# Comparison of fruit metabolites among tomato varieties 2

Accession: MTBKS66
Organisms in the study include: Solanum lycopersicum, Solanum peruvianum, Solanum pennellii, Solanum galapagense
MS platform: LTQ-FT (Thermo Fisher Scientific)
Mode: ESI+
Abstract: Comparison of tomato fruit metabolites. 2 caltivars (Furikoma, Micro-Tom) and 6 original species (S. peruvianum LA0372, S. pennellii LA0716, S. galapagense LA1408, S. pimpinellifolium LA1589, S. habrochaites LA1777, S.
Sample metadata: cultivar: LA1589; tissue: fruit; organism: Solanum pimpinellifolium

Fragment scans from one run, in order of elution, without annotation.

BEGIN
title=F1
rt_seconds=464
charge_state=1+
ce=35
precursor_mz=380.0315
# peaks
311.9758[999]
END

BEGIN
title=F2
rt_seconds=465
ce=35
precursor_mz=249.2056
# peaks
101.0471[60] / 115.0855[301] / 117.1426[127] / 173.0103[999] / 175.0980[63] / 231.0098[97]
END

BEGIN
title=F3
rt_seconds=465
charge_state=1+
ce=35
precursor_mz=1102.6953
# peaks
485.2527[131] / 486.2381[149] / 647.2397[179] / 648.3210[286] / 665.2667[706] / 666.3437[999] / 893.3872[139] / 971.5248[145] /
1044.3246[412] / 1084.5580[435]
END

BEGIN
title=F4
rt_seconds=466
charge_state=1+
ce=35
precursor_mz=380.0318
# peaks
311.9491[999]
END

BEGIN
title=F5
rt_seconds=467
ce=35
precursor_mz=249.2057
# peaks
101.0602[75] / 115.0077[314] / 117.1248[139] / 173.0664[999] / 175.1205[81] / 231.0230[89]
END

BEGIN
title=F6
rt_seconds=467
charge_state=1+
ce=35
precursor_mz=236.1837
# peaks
122.1307[24] / 151.1218[86] / 166.1589[999] / 169.1741[22] / 175.9567[36] / 189.9722[72] / 199.8583[42] / 208.0226[85] /
218.0494[110]
END

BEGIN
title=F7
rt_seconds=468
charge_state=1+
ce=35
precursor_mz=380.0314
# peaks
311.9296[999]
END

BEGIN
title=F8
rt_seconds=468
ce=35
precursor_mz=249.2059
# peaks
101.0091[51] / 115.0031[344] / 117.1079[120] / 173.0455[999] / 175.1420[64] / 231.0228[75]
END

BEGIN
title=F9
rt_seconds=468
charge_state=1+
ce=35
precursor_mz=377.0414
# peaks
307.9945[294] / 308.9787[999]
END

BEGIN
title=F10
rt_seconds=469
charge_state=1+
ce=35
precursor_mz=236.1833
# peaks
86.1122[999] / 87.0996[553] / 166.1915[95]
END

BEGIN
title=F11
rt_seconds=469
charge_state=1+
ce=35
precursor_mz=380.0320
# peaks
311.9047[999]
END

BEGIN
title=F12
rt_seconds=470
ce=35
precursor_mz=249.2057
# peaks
115.0423[332] / 117.1087[125] / 133.0144[21] / 173.0697[999] / 175.0373[76] / 231.0289[92]
END

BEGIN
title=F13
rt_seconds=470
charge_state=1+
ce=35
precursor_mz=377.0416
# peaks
308.0145[326] / 308.9864[999]
END

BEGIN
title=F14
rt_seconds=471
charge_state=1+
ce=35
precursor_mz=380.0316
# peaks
311.9337[999]
END

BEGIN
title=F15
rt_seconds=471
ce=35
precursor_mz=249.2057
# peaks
115.0728[334] / 117.1427[126] / 173.0662[999] / 175.1474[76] / 231.0778[86]
END

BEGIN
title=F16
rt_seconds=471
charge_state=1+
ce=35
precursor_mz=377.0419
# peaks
308.0089[294] / 309.0114[999]
END

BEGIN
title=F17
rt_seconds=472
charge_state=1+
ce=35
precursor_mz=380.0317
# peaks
311.9672[999]
END

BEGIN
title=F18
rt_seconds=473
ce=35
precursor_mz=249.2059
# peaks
114.9777[292] / 117.0973[117] / 173.0119[999] / 175.1254[69] / 203.0119[23] / 231.0955[104]
END

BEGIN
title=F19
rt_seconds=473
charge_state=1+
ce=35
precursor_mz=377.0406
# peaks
308.0092[265] / 308.9789[999]
END

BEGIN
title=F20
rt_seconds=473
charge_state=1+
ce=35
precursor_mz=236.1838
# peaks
151.0919[57] / 159.0371[21] / 166.1631[999] / 176.0506[63] / 190.0239[55] / 208.1518[90] / 218.0842[92]
END

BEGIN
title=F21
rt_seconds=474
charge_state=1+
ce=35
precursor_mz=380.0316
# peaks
311.9653[999]
END

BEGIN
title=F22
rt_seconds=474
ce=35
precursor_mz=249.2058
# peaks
101.0105[77] / 115.0428[351] / 117.0141[151] / 173.1139[999] / 175.1566[84] / 231.1055[101]
END

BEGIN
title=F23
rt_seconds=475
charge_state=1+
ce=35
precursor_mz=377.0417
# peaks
308.1451[345] / 309.0333[999]
END

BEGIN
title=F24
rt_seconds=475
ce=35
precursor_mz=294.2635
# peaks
249.0156[999] / 276.0619[25]
END

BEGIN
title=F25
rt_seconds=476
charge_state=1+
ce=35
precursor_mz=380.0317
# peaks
311.9435[999]
END

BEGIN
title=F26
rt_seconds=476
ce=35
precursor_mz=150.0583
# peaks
104.0677[355] / 133.0054[999]
END

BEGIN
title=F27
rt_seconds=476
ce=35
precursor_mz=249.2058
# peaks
101.0665[53] / 114.9957[318] / 173.0046[999] / 175.1050[60] / 231.0095[88]
END

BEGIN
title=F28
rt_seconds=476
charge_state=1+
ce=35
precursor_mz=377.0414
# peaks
308.1060[381] / 309.0261[999]
END

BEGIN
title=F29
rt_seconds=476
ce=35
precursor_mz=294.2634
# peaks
173.1252[27] / 248.0962[21] / 249.0822[999] / 276.1508[28]
END

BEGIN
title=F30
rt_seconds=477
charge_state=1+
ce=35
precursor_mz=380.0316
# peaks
311.9529[999]
END

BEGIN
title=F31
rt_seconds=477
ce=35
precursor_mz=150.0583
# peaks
104.0502[334] / 133.0693[999]
END

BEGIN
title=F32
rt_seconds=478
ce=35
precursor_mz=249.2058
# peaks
101.1342[62] / 115.0748[323] / 117.1346[127] / 172.9758[999] / 175.0171[71] / 231.0662[83]
END

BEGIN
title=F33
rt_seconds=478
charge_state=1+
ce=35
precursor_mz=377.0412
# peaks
307.9873[314] / 308.9765[999]
END

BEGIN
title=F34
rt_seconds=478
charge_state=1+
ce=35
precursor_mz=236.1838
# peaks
87.1129[999] / 166.2115[201]
END

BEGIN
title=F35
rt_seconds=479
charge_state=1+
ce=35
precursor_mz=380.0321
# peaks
311.9207[999]
END

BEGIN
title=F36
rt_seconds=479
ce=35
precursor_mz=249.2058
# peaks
101.0982[64] / 115.0266[401] / 117.0783[123] / 133.1744[28] / 173.0213[999] / 174.9856[72] / 189.1499[26] / 193.1497[25] /
203.0338[21] / 231.0196[93]
END

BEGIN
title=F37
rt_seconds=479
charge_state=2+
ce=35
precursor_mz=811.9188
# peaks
666.7134[105] / 680.5483[480] / 681.4323[102] / 723.1592[99] / 737.1556[999] / 737.9860[202] / 788.8384[206] / 794.1933[110] /
1165.4896[122] / 1166.4529[124]
END

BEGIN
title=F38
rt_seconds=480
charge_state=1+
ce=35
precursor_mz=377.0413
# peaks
308.0134[293] / 308.9935[999]
END

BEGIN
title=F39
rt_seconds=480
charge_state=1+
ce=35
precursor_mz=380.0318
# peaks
311.9254[999]
END

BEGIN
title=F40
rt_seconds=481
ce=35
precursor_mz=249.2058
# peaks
101.0283[46] / 115.0232[257] / 117.1251[127] / 173.0996[999] / 175.0566[84] / 189.2404[29] / 231.0094[78]
END

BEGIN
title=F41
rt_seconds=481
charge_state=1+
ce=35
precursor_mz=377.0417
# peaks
307.9888[284] / 308.9916[999]
END

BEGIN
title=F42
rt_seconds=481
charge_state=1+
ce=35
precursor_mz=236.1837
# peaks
109.1219[32] / 151.1716[115] / 166.1432[999] / 175.9750[34] / 179.1339[29] / 189.9994[30] / 208.1479[106] / 218.1309[85] /
219.1650[25] / 227.1249[27]
END

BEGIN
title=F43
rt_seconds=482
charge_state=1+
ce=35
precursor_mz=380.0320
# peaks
311.9700[999]
END

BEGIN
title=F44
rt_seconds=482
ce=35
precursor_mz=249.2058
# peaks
101.1321[72] / 115.1173[310] / 117.0871[112] / 173.0131[999] / 175.0100[69] / 203.0201[45] / 231.0162[94]
END

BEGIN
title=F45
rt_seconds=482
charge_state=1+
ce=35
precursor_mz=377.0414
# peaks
307.9726[300] / 308.9299[999]
END

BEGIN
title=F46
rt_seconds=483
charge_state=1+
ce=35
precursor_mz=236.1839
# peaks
166.1965[999] / 179.2196[64] / 190.1396[64] / 194.1892[22] / 195.0677[42] / 207.0616[20] / 208.1941[50] / 218.0785[121] /
221.2122[21]
END

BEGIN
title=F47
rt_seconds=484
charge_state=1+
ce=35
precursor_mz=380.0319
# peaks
311.9830[999]
END

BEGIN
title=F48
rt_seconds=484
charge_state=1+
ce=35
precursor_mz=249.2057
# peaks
101.1085[67] / 115.0238[321] / 117.0894[124] / 133.1477[23] / 173.0145[999] / 174.9819[83] / 191.1005[23] / 231.1120[78]
END

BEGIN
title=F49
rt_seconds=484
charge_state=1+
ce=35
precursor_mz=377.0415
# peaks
307.9869[270] / 308.9637[999]
END

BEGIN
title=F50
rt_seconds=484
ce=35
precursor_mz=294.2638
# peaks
173.1433[32] / 249.0737[999] / 276.1009[43]
END

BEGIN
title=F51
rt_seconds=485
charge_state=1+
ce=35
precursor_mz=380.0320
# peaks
311.9396[999]
END

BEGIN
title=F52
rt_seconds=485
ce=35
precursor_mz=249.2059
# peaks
101.0597[54] / 114.9943[289] / 117.0535[126] / 173.0530[999] / 175.1008[66] / 231.0192[87]
END

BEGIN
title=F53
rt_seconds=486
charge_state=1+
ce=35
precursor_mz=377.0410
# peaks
307.9806[334] / 308.9992[999]
END

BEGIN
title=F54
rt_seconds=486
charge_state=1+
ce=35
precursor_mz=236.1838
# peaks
86.0899[999] / 166.1276[108]
END

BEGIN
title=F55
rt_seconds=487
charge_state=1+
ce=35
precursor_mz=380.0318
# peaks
311.9693[999]
END

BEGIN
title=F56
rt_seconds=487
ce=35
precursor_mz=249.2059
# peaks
115.1511[276] / 117.1013[123] / 173.0696[999] / 175.0690[72] / 231.0615[105]
END

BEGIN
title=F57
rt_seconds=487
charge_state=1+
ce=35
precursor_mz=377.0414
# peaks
307.9940[280] / 308.9787[999]
END

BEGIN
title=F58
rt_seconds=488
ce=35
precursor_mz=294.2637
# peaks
173.0989[26] / 249.1375[999] / 276.0500[26]
END

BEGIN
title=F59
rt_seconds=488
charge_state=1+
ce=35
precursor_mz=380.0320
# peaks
311.9085[999]
END

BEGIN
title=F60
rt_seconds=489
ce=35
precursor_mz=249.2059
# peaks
101.0573[50] / 115.0560[359] / 117.0952[136] / 173.0584[999] / 175.1515[78] / 231.0382[97]
END

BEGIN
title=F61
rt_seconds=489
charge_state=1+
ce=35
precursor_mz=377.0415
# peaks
307.9858[283] / 308.9680[999]
END

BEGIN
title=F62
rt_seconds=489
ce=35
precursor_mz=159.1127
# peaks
61.0605[88] / 97.0218[113] / 103.0428[65] / 113.0227[52] / 114.9881[116] / 116.0745[690] / 116.9774[241] / 118.0865[122] /
131.1304[195] / 141.0658[999]
END

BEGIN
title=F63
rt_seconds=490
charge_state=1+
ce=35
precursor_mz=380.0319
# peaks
311.9232[999]
END

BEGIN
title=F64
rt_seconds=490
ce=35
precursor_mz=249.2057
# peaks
101.1375[69] / 115.0899[351] / 117.1362[111] / 173.0071[999] / 175.0790[83] / 189.1785[28] / 203.1698[29] / 231.0201[109]
END

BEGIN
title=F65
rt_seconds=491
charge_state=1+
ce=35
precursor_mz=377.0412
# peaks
307.9869[299] / 308.9709[999]
END

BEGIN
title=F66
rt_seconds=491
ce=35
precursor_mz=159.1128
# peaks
99.0890[58] / 103.1277[61] / 113.0056[96] / 114.1285[53] / 114.9362[85] / 116.0915[685] / 117.1063[244] / 118.1606[131] /
131.0957[145] / 141.0638[999]
END

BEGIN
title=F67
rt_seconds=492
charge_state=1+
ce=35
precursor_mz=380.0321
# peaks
311.9075[999]
END

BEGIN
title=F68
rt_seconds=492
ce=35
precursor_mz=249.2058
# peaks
101.1050[56] / 115.1001[415] / 117.1470[151] / 173.1400[999] / 175.0549[70] / 189.0743[32] / 193.1877[28] / 203.0917[27] /
221.1796[23] / 231.1523[168]
END

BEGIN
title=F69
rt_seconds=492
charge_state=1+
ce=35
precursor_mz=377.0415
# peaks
308.0046[293] / 308.9846[999]
END

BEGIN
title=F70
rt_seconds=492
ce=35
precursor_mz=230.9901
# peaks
121.1351[154] / 127.1285[188] / 132.1708[122] / 147.1710[74] / 159.1654[77] / 185.1270[390] / 187.0256[354] / 202.9565[86] /
213.1694[999] / 214.1290[513]
END

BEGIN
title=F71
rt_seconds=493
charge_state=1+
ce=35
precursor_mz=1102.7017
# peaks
485.4328[198] / 486.3091[131] / 647.3023[195] / 648.3713[229] / 665.2374[505] / 666.2695[999] / 892.1068[118] / 971.5248[83] /
1044.2778[310] / 1084.5692[432]
END

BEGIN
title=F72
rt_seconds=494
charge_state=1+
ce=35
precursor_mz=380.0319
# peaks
311.9698[999]
END

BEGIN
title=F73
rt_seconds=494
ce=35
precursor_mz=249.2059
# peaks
115.0359[373] / 117.0791[154] / 173.0824[999] / 175.0806[91] / 189.0898[28] / 231.1499[110]
END

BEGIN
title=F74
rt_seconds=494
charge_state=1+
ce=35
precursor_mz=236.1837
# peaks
86.0685[999] / 87.0888[582] / 166.1635[110]
END

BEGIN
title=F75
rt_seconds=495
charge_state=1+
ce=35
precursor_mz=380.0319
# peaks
311.9461[999]
END

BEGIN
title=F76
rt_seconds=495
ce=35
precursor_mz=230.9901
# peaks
141.0643[464] / 143.1647[399] / 173.1380[328] / 187.0995[379] / 199.0611[158] / 203.1674[172] / 212.2326[292] / 213.0524[999] /
214.1169[190] / 217.0452[261]
END

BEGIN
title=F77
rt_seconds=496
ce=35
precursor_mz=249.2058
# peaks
101.0390[72] / 115.0806[333] / 117.0575[107] / 173.1151[999] / 175.1386[106] / 189.1099[70] / 213.1297[46] / 219.9492[45] /
231.2577[297] / 232.2036[46]
END

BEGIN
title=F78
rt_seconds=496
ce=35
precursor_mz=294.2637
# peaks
173.1072[21] / 176.9636[22] / 249.0211[999] / 276.1042[34]
END

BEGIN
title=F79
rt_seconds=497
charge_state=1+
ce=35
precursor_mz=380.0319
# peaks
311.9581[999]
END

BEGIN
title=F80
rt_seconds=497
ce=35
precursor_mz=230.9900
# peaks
125.8943[184] / 148.9137[157] / 185.1130[886] / 186.1190[182] / 187.1377[683] / 199.1847[310] / 203.1232[264] / 211.0201[235] /
212.0527[139] / 213.1660[999]
END

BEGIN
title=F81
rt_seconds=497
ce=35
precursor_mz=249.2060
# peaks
101.1366[58] / 115.0312[317] / 117.1069[125] / 173.0567[999] / 175.0710[57] / 231.0348[125]
END

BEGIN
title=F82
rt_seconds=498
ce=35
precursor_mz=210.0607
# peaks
175.0711[53] / 192.9293[999]
END

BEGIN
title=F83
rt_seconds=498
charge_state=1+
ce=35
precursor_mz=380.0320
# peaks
311.9564[999]
END

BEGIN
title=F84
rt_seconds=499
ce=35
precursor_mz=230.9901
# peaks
118.0693[474] / 120.9485[225] / 134.0292[266] / 171.0676[301] / 184.1418[227] / 186.8215[499] / 202.2498[202] / 203.1797[315] /
211.9307[665] / 213.0303[999]
END

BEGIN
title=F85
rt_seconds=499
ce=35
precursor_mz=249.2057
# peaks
115.0096[348] / 117.1217[141] / 133.1597[27] / 172.9984[999] / 174.9294[86] / 188.9823[31] / 221.0837[29] / 231.2166[104]
END

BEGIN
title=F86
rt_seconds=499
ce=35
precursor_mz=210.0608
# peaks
174.9793[67] / 192.9089[999]
END

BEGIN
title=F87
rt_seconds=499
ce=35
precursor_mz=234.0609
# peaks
85.8846[100] / 105.1174[115] / 152.1349[82] / 159.9957[72] / 188.0791[300] / 190.0759[81] / 206.1466[347] / 216.2148[999] /
217.1633[172] / 224.8010[76]
END

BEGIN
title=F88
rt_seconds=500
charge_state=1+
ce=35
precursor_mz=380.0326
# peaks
311.9548[999]
END

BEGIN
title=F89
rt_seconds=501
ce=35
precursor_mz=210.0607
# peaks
175.0161[49] / 192.9184[999]
END

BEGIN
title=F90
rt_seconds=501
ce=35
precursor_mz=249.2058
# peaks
101.0990[71] / 115.0873[324] / 117.1245[125] / 173.0960[999] / 175.0437[84] / 231.1415[79]
END

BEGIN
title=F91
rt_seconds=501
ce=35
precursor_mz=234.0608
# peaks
83.9926[41] / 113.8545[74] / 176.1239[44] / 188.0841[224] / 189.9657[66] / 190.8582[43] / 198.0794[102] / 203.9321[44] /
216.0173[999] / 217.1667[360]
END

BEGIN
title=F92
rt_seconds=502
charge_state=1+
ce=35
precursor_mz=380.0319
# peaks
311.9798[999]
END

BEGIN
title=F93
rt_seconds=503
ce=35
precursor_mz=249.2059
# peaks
115.0606[317] / 117.0777[133] / 132.8690[24] / 173.0827[999] / 193.0845[27] / 231.1150[77]
END

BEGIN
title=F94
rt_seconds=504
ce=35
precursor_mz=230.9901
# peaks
131.0527[40] / 185.8915[423] / 212.0975[93] / 213.2587[999] / 214.0473[100]
END

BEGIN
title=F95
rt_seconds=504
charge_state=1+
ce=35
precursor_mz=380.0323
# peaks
311.9631[999]
END

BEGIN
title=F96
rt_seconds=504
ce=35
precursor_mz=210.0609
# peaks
175.0451[64] / 192.9630[999]
END

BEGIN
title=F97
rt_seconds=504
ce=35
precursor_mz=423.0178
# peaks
231.0576[43] / 317.0759[62] / 327.1062[107] / 344.2480[24] / 348.1959[29] / 361.1281[90] / 362.8261[29] / 379.0331[28] /
387.0083[52] / 404.9919[999]
END

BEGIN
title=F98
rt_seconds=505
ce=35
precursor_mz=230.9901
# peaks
127.0792[162] / 142.0433[388] / 143.0148[448] / 175.1738[302] / 185.1962[181] / 195.0238[231] / 202.1553[274] / 212.2211[655] /
213.1378[999] / 214.1092[270]
END

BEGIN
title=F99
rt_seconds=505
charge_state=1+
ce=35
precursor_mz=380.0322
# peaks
311.9379[999]
END

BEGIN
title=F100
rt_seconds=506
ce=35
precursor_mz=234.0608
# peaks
100.0438[59] / 149.1651[60] / 151.0899[74] / 174.1794[102] / 188.1038[301] / 192.0453[78] / 198.1929[76] / 206.0798[101] /
216.1670[999] / 217.1332[198]
END

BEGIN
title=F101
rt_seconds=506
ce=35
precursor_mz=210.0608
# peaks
175.0649[51] / 192.9685[999]
END

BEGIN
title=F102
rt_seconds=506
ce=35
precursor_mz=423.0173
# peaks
189.1043[22] / 229.2270[33] / 231.0112[73] / 317.0621[51] / 319.1940[35] / 327.0201[75] / 360.8380[67] / 377.2791[29] /
386.3673[53] / 405.0442[999]
END

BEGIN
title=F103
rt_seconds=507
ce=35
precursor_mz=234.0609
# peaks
84.0446[100] / 104.1384[429] / 150.1927[90] / 179.9557[100] / 188.0503[999] / 190.1135[251] / 192.1316[103] / 206.0366[727] /
216.0671[753] / 217.0587[426]
END

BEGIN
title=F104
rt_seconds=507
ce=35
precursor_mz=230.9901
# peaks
118.9548[213] / 143.0586[455] / 148.1363[242] / 161.2079[158] / 175.1520[598] / 184.0400[438] / 185.1218[282] / 203.1911[369] /
212.2538[324] / 213.1550[999]
END

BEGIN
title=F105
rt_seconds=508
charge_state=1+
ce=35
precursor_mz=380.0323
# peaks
311.9293[999]
END

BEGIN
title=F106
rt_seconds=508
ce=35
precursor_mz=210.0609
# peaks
175.0383[54] / 192.9653[999]
END

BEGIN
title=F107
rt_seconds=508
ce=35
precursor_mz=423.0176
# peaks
230.9621[29] / 315.0161[28] / 316.9037[117] / 327.3531[143] / 343.0545[32] / 360.9286[149] / 363.0833[27] / 377.2927[31] /
387.0768[65] / 404.8793[999]
END

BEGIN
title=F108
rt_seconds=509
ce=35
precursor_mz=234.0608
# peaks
104.1275[236] / 110.9321[139] / 172.1687[91] / 180.2108[93] / 187.0807[185] / 188.0979[437] / 190.1042[68] / 192.1920[90] /
216.1108[999] / 217.2429[458]
END

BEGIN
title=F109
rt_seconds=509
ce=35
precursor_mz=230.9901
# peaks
116.1145[302] / 131.1625[273] / 148.9955[365] / 150.1240[224] / 175.1634[409] / 187.0676[477] / 203.1997[418] / 212.0484[582] /
214.1852[999] / 215.9808[225]
END

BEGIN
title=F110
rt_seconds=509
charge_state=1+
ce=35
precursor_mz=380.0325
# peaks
311.9346[999]
END

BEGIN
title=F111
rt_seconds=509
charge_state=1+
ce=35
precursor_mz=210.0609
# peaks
175.0235[52] / 192.9409[999]
END

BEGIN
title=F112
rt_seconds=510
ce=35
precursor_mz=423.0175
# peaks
249.2600[46] / 305.3495[23] / 316.9688[39] / 342.9708[61] / 360.9883[69] / 362.8575[25] / 377.0579[20] / 386.9217[35] /
404.9078[999]
END

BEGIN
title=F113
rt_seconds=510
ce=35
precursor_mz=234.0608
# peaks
146.1236[85] / 164.2128[75] / 188.1181[361] / 189.0599[289] / 192.2078[117] / 198.0504[117] / 202.1360[91] / 206.0490[395] /
216.2280[999] / 217.0161[56]
END

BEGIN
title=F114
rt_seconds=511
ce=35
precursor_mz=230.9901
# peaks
90.1240[120] / 102.0633[79] / 114.1009[59] / 127.0978[158] / 147.1122[110] / 166.1235[100] / 185.0971[128] / 186.9137[298] /
210.7884[120] / 213.1447[999]
END

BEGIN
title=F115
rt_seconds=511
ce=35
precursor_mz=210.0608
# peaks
174.9993[57] / 192.9435[999]
END

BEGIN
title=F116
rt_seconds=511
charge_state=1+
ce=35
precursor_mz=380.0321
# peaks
311.9352[999]
END

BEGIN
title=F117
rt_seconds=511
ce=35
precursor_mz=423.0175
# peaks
227.0984[37] / 231.0467[62] / 289.1620[22] / 299.2717[23] / 316.7939[82] / 327.1810[104] / 361.0290[141] / 363.0466[26] /
387.1168[36] / 404.9277[999]
END

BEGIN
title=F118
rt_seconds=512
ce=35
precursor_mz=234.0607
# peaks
113.1081[59] / 159.9191[91] / 180.2132[67] / 188.0893[261] / 190.0092[101] / 192.2055[54] / 206.0562[117] / 216.0283[999] /
217.0552[299] / 219.1696[51]
END
